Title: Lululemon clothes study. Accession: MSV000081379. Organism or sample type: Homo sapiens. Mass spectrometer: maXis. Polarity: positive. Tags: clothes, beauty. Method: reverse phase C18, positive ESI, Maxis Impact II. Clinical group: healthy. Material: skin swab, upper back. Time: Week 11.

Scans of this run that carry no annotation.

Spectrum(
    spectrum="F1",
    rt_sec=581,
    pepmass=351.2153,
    peaks=[(351.2111,100),(349.1919,21),(335.2722,11),(335.2466,6),(334.1937,11),(333.3060,13),(333.1969,7),(275.2288,14),(175.1315,13)]
)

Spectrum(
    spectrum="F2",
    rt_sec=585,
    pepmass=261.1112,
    peaks=[(261.1086,100),(257.0862,5),(225.1896,12),(225.1507,6),(207.1914,7),(207.0997,9),(205.0785,5),(201.1279,12),(181.0819,13),(159.9653,12),(153.0522,8),(80.9515,15)]
)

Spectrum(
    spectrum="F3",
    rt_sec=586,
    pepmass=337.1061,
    peaks=[(337.1047,100),(335.2195,7),(335.1787,2),(334.0117,2),(332.3650,1),(319.1458,3),(300.1373,4),(294.1983,3),(292.1796,3),(267.0768,4),(250.0276,4),(168.8713,2),(108.0851,2),(82.9471,2)]
)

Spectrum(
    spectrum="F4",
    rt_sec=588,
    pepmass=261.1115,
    peaks=[(261.1088,100),(259.0441,4),(258.9768,10),(226.1529,14),(139.1150,23),(90.9675,17),(85.9557,4)]
)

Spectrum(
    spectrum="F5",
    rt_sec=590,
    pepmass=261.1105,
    peaks=[(261.1090,100),(259.1307,5),(253.8047,6),(215.8920,12),(207.1628,10),(205.0614,11),(176.0842,6),(127.1106,6),(90.9751,18)]
)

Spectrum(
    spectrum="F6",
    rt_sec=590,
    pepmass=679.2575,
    peaks=[(677.6085,22),(677.3701,16),(665.9640,19),(664.4744,16),(619.4432,22),(505.3437,22),(496.8470,19),(493.0103,28),(473.2913,18),(467.3142,30),(448.2899,18),(447.2912,24),(415.8543,22),(406.3656,17),(400.2466,22),(389.1452,16),(387.2736,16),(380.2437,21),(367.1321,22),(366.1426,36),(365.1373,100),(365.1011,29),(364.8577,18),(339.1176,18),(338.1136,24),(335.1847,23),(333.1897,24),(292.9870,25),(292.3056,19),(264.8359,23),(243.0951,22),(205.0813,22),(157.1243,16),(145.1163,22),(117.0936,24),(115.1097,25)]
)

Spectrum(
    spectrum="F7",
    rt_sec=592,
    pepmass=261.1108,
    peaks=[(261.1116,100),(226.0930,8),(225.1418,14),(217.8716,9),(203.0643,11)]
)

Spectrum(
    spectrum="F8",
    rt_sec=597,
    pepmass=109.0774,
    peaks=[(109.0763,85),(108.5166,100),(108.0831,94)]
)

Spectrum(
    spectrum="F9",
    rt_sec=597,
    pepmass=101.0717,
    peaks=[(101.0717,100),(82.9363,9)]
)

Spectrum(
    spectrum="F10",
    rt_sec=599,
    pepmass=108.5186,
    peaks=[(107.0174,23),(101.1163,16),(100.9482,19),(100.0139,32),(98.0135,100),(97.9554,30),(97.0292,36),(97.0037,21),(90.9617,18),(90.9446,13),(86.8813,18),(86.0720,31),(74.9361,37)]
)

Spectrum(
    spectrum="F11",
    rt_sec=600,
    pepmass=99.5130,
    peaks=[(97.9505,26),(97.0242,35),(97.0072,100),(89.0234,29),(88.0242,61),(88.0061,31),(87.0076,35),(74.9374,54)]
)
